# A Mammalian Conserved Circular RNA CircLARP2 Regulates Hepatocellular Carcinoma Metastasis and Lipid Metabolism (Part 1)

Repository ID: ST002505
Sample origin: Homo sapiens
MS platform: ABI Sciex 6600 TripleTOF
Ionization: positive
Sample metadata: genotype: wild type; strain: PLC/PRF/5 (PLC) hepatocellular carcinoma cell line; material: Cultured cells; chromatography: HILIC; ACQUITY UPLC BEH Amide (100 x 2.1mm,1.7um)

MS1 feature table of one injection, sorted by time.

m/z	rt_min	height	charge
1166.465	5.44	2.4e3	-
661.968	5.45	1.8e4	1
743.974	5.45	1.7e4	1
1054.939	5.45	9.5e3	1
796.954	5.45	9.0e3	-
837.954	5.45	7.8e3	2
960.958	5.45	7.1e3	1
919.958	5.45	6.6e3	-
878.952	5.45	6.2e3	-
390.991	5.45	5.8e3	-
744.473	5.45	5.6e3	-
532.972	5.45	5.6e3	-
785.471	5.45	4.8e3	-
570.046	5.45	4.1e3	-
908.974	5.45	3.5e3	-
800.946	5.45	3.4e3	-
628.957	5.45	3.3e3	-
1013.940	5.45	3.3e3	-
874.961	5.45	3.2e3	-
426.984	5.45	3.2e3	-
710.952	5.45	3.1e3	-
669.955	5.45	2.8e3	-
508.988	5.45	2.8e3	-
751.962	5.45	2.8e3	-
833.963	5.45	2.6e3	-
1128.955	5.45	2.5e3	-
590.984	5.45	2.3e3	-
340.069	5.45	2.2e3	-
890.939	5.46	1.1e4	1
632.945	5.46	8.6e3	-
714.951	5.46	8.4e3	-
673.949	5.46	8.4e3	2
755.949	5.46	8.3e3	2
1136.945	5.46	6.1e3	1
457.966	5.46	5.9e3	-
878.962	5.46	5.6e3	-
849.937	5.46	4.3e3	-
344.982	5.46	4.2e3	-
797.451	5.46	4.1e3	-
792.957	5.46	3.7e3	-
718.944	5.46	3.5e3	-
636.943	5.46	3.4e3	-
539.468	5.46	3.2e3	-
879.461	5.46	2.9e3	-
715.451	5.46	2.8e3	-
301.139	5.46	2.7e3	-
726.930	5.47	2.0e4	1
808.934	5.47	1.7e4	1
144.984	5.47	1.5e4	-
972.937	5.47	9.1e3	1
591.949	5.47	8.5e3	-
497.964	5.47	8.1e3	2
550.944	5.47	7.5e3	2
509.945	5.47	6.7e3	-
767.935	5.47	4.9e3	-
554.938	5.47	3.8e3	-
882.952	5.47	3.6e3	-
902.924	5.47	3.4e3	-
162.050	5.47	2.9e3	-
1078.901	5.47	2.5e3	-
1095.945	5.47	2.4e3	2
681.933	5.47	2.3e3	-
644.928	5.48	1.8e4	1
316.918	5.48	7.1e3	-
578.957	5.48	5.4e3	-
414.950	5.48	5.1e3	-
685.935	5.48	4.3e3	-
554.942	5.48	3.3e3	-
468.943	5.48	2.9e3	-
472.934	5.48	2.8e3	-
931.938	5.48	2.5e3	-
242.962	5.48	2.4e3	-
861.917	5.48	2.3e3	-
562.926	5.49	1.4e4	1
480.925	5.49	1.1e4	-
250.948	5.49	1.0e4	-
122.071	5.49	8.4e3	-
398.920	5.49	8.3e3	-
496.953	5.49	7.9e3	-
144.926	5.49	6.1e3	-
546.949	5.49	4.8e3	-
750.891	5.49	4.7e3	-
603.929	5.49	4.6e3	-
832.895	5.49	4.3e3	-
914.896	5.49	3.9e3	-
521.924	5.49	3.4e3	-
375.962	5.49	3.3e3	-
660.960	5.49	3.3e3	-
742.959	5.49	2.9e3	-
996.898	5.49	2.7e3	-
615.908	5.49	2.6e3	-
300.945	5.49	2.6e3	-
645.926	5.49	2.6e3	-
602.921	5.49	2.5e3	-
574.906	5.49	2.3e3	-
587.956	5.49	2.3e3	-
193.102	5.49	2.3e3	-
520.915	5.49	2.3e3	-
208.071	5.51	1.0e4	-
332.948	5.51	7.2e3	-
308.933	5.51	6.2e3	-
668.891	5.51	4.5e3	-
317.995	5.51	4.2e3	-
120.101	5.51	4.0e3	-
893.403	5.51	3.4e3	1
123.055	5.51	2.9e3	-
464.952	5.51	2.8e3	-
586.889	5.51	2.7e3	-
291.098	5.51	2.7e3	-
340.034	5.52	9.4e3	-
144.925	5.52	5.8e3	-
708.036	5.52	4.0e3	-
153.989	5.52	3.5e3	-
235.996	5.52	3.3e3	-
790.044	5.52	2.9e3	-
321.983	5.53	1.9e4	-
343.021	5.53	1.3e4	-
216.021	5.53	1.1e4	-
313.997	5.53	8.0e3	-
403.988	5.53	7.8e3	-
170.116	5.53	6.7e3	-
338.980	5.53	6.6e3	-
485.991	5.53	6.1e3	-
420.983	5.53	5.7e3	-
626.037	5.53	5.5e3	-
120.966	5.53	4.8e3	-
286.986	5.53	3.9e3	-
549.108	5.54	1.2e4	-
438.079	5.54	9.6e3	-
800.190	5.54	7.3e3	-
409.050	5.54	5.3e3	-
450.009	5.54	5.1e3	-
213.016	5.54	4.9e3	-
174.010	5.54	4.6e3	-
279.972	5.54	4.0e3	-
655.067	5.54	3.4e3	-
702.157	5.54	2.9e3	-
766.094	5.54	2.4e3	-
142.947	5.54	2.4e3	-
680.274	5.54	2.2e3	-
620.153	5.56	1.9e4	1
396.064	5.56	1.1e4	-
479.036	5.56	9.0e3	-
399.097	5.56	7.9e3	-
414.070	5.56	7.8e3	-
507.096	5.56	7.7e3	-
389.987	5.56	5.4e3	-
302.061	5.56	4.9e3	-
97.028	5.56	4.8e3	-
303.040	5.56	4.7e3	-
203.138	5.56	4.0e3	-
501.015	5.56	3.1e3	-
119.010	5.56	2.5e3	-
551.147	5.57	1.4e4	-
593.168	5.57	1.1e4	1
369.071	5.57	8.8e3	-
420.077	5.57	6.0e3	-
86.060	5.57	4.2e3	-
746.213	5.57	3.1e3	1
172.030	5.57	3.0e3	-
68.048	5.57	2.3e3	-
633.147	5.57	2.3e3	-
388.045	5.58	8.0e3	-
541.100	5.58	5.7e3	1
153.585	5.58	3.7e3	-
330.138	5.58	3.7e3	-
675.165	5.58	3.0e3	-
531.105	5.58	2.6e3	-
546.081	5.58	2.5e3	-
570.244	5.58	2.3e3	-
286.128	5.59	1.6e4	-
158.028	5.59	8.2e3	-
563.078	5.59	6.0e3	-
564.138	5.59	6.0e3	-
717.190	5.59	5.4e3	-
115.052	5.59	4.8e3	-
716.130	5.59	4.3e3	-
519.112	5.59	4.2e3	-
667.135	5.59	3.8e3	1
820.189	5.59	3.5e3	-
653.158	5.59	3.3e3	-
766.257	5.59	2.6e3	-
289.097	5.61	1.6e4	1
957.265	5.61	8.5e3	1
152.021	5.61	7.3e3	-
613.204	5.61	5.7e3	-
115.049	5.61	5.0e3	-
894.210	5.61	3.4e3	-
265.087	5.61	2.7e3	-
514.089	5.61	2.5e3	-
1047.258	5.61	2.3e3	-
131.672	5.62	1.0e4	-
323.079	5.62	9.9e3	1
569.244	5.62	9.2e3	-
591.225	5.62	5.6e3	1
1094.346	5.62	5.2e3	-
525.280	5.62	3.7e3	-
657.169	5.62	3.6e3	-
870.246	5.62	3.3e3	-
848.265	5.62	3.1e3	-
476.129	5.62	2.7e3	-
688.168	5.62	2.5e3	-
700.313	5.63	7.4e3	1
809.407	5.63	7.3e3	1
504.119	5.63	4.6e3	-
831.379	5.63	3.5e3	1
87.054	5.63	3.3e3	-
927.394	5.63	3.2e3	-
394.210	5.63	2.4e3	-
89.781	5.63	2.3e3	-
547.261	5.64	1.8e4	1
678.331	5.64	1.3e4	-
411.090	5.64	5.8e3	-
135.631	5.64	3.7e3	-
301.100	5.64	2.7e3	-
432.161	5.64	2.2e3	-
158.115	5.65	5.3e3	-
435.056	5.65	3.9e3	-
393.030	5.65	3.9e3	-
361.036	5.65	3.3e3	-
436.052	5.65	2.3e3	-
490.200	5.66	5.6e3	-
315.073	5.66	5.4e3	-
198.021	5.66	5.1e3	-
258.040	5.66	4.9e3	-
298.020	5.66	4.8e3	-
293.091	5.66	4.7e3	-
338.147	5.66	4.2e3	-
468.121	5.66	4.0e3	-
282.003	5.66	3.8e3	-
280.024	5.66	2.7e3	-
266.118	5.66	2.5e3	-
128.953	5.67	1.4e4	-
186.994	5.67	1.3e4	-
104.991	5.67	9.6e3	-
162.024	5.67	5.6e3	-
317.079	5.68	8.9e3	-
247.138	5.68	4.2e3	-
498.247	5.68	2.4e3	-
303.065	5.69	8.3e3	-
140.040	5.69	5.7e3	-
334.189	5.69	4.0e3	1
76.038	5.69	2.3e3	-
203.137	5.70	8.0e3	-
458.118	5.70	5.1e3	1
140.995	5.70	3.9e3	-
60.081	5.70	3.6e3	-
101.034	5.70	2.6e3	-
796.499	5.70	2.5e3	-
552.074	5.70	2.5e3	-
726.176	5.70	2.4e3	-
102.090	5.71	1.5e4	-
263.073	5.71	1.2e4	1
161.614	5.71	1.2e4	-
120.004	5.71	1.1e4	-
444.099	5.71	5.0e3	-
528.107	5.71	3.4e3	-
85.027	5.71	3.3e3	-
122.032	5.71	2.4e3	-
728.185	5.73	1.5e4	1
161.616	5.73	1.4e4	-
341.107	5.73	4.6e3	-
468.088	5.73	4.5e3	-
500.264	5.73	4.1e3	-
522.299	5.73	4.1e3	-
810.190	5.73	3.3e3	-
266.112	5.73	3.0e3	-
609.125	5.73	3.0e3	-
103.040	5.74	1.9e4	1
728.191	5.74	1.4e4	1
325.133	5.74	1.1e4	-
321.041	5.74	8.6e3	1
170.116	5.74	8.5e3	-
466.174	5.74	8.1e3	-
486.239	5.74	6.2e3	1
103.058	5.74	5.1e3	-
603.122	5.74	4.0e3	1
574.122	5.74	2.9e3	-
596.103	5.74	2.9e3	-
119.699	5.74	2.5e3	-
142.046	5.75	1.6e4	-
334.140	5.75	9.4e3	-
84.044	5.75	8.6e3	-
140.992	5.75	6.3e3	-
869.218	5.75	4.4e3	-
497.194	5.75	3.4e3	-
750.166	5.75	3.2e3	-
299.051	5.75	2.9e3	-
136.074	5.75	2.8e3	-
440.088	5.75	2.5e3	-
598.154	5.75	2.5e3	-
834.143	5.75	2.5e3	-
640.128	5.75	2.5e3	-
180.001	5.76	7.9e3	-
476.130	5.76	6.0e3	-
295.101	5.76	5.7e3	-
355.122	5.76	5.5e3	-
330.137	5.76	3.7e3	-
361.074	5.76	3.1e3	-
176.042	5.76	3.1e3	-
389.246	5.76	2.9e3	-
403.226	5.76	2.7e3	-
286.987	5.76	2.5e3	-
396.127	5.76	2.3e3	-
334.136	5.77	1.2e4	-
166.084	5.77	7.9e3	-
462.081	5.77	7.7e3	1
356.117	5.77	6.6e3	-
204.123	5.77	3.8e3	-
343.091	5.77	3.8e3	-
339.090	5.77	3.7e3	-
359.239	5.77	2.8e3	-
123.054	5.77	2.7e3	-
295.126	5.78	2.0e4	-
317.108	5.78	8.8e3	1
235.043	5.78	4.5e3	-
360.054	5.78	3.8e3	-
605.146	5.78	3.5e3	-
182.056	5.78	2.7e3	-
737.183	5.78	2.6e3	-
502.111	5.78	2.4e3	-
776.293	5.78	2.3e3	-
685.321	5.79	1.3e4	1
314.067	5.79	1.2e4	-
325.145	5.79	8.9e3	-
375.232	5.79	7.4e3	-
596.147	5.79	6.7e3	-
510.148	5.79	4.5e3	1
323.068	5.79	4.0e3	-
152.067	5.79	3.7e3	-
189.002	5.79	3.1e3	-
584.281	5.79	2.9e3	-
330.040	5.79	2.8e3	-
488.168	5.79	2.3e3	-
173.028	5.80	1.8e4	-
455.106	5.80	1.7e4	1
464.105	5.80	6.7e3	-
501.145	5.80	5.1e3	-
440.207	5.80	4.9e3	-
407.161	5.80	4.4e3	-
299.169	5.80	4.3e3	-
369.108	5.80	3.4e3	-
347.131	5.80	3.1e3	-
279.104	5.80	2.8e3	-
301.086	5.80	2.4e3	-
568.226	5.80	2.3e3	-
219.070	5.82	1.5e4	1
151.047	5.82	1.4e4	1
573.096	5.82	1.2e4	1
432.059	5.82	1.2e4	-
306.994	5.82	6.7e3	-
476.221	5.82	6.2e3	1
582.098	5.82	4.7e3	-
441.060	5.82	4.1e3	-
714.140	5.82	4.0e3	-
303.166	5.82	3.6e3	-
98.984	5.82	3.2e3	-
591.097	5.82	2.3e3	-
406.127	5.83	1.7e4	-
476.225	5.83	7.5e3	1
471.734	5.83	7.1e3	2
942.457	5.83	6.9e3	1
360.108	5.83	4.3e3	-
217.118	5.83	4.2e3	-
837.402	5.83	3.4e3	-
553.244	5.83	3.0e3	-
345.139	5.83	2.6e3	-
678.329	5.83	2.2e3	2
460.742	5.84	9.1e3	2
185.101	5.84	7.8e3	-
112.075	5.84	7.2e3	-
187.107	5.84	7.1e3	-
482.722	5.84	7.1e3	2
70.065	5.84	6.4e3	-
985.522	5.84	4.0e3	1
246.109	5.84	3.8e3	-
373.204	5.84	3.8e3	-
478.728	5.84	3.2e3	-
815.426	5.84	2.8e3	-
359.190	5.86	5.6e3	-
116.069	5.86	5.5e3	-
246.106	5.86	3.8e3	-
307.099	5.86	3.7e3	-
204.120	5.86	3.4e3	-
349.079	5.86	3.2e3	-
381.170	5.86	3.0e3	-
182.079	5.86	2.6e3	-
471.251	5.86	2.5e3	-
261.039	5.86	2.4e3	-
138.064	5.87	7.1e3	-
402.081	5.87	5.9e3	-
274.090	5.87	5.5e3	-
787.407	5.87	4.8e3	2
680.823	5.87	4.5e3	-
766.365	5.87	3.8e3	1
336.064	5.87	3.5e3	-
744.382	5.87	3.2e3	-
250.093	5.87	2.8e3	-
691.813	5.87	2.5e3	2
399.141	5.88	1.5e4	1
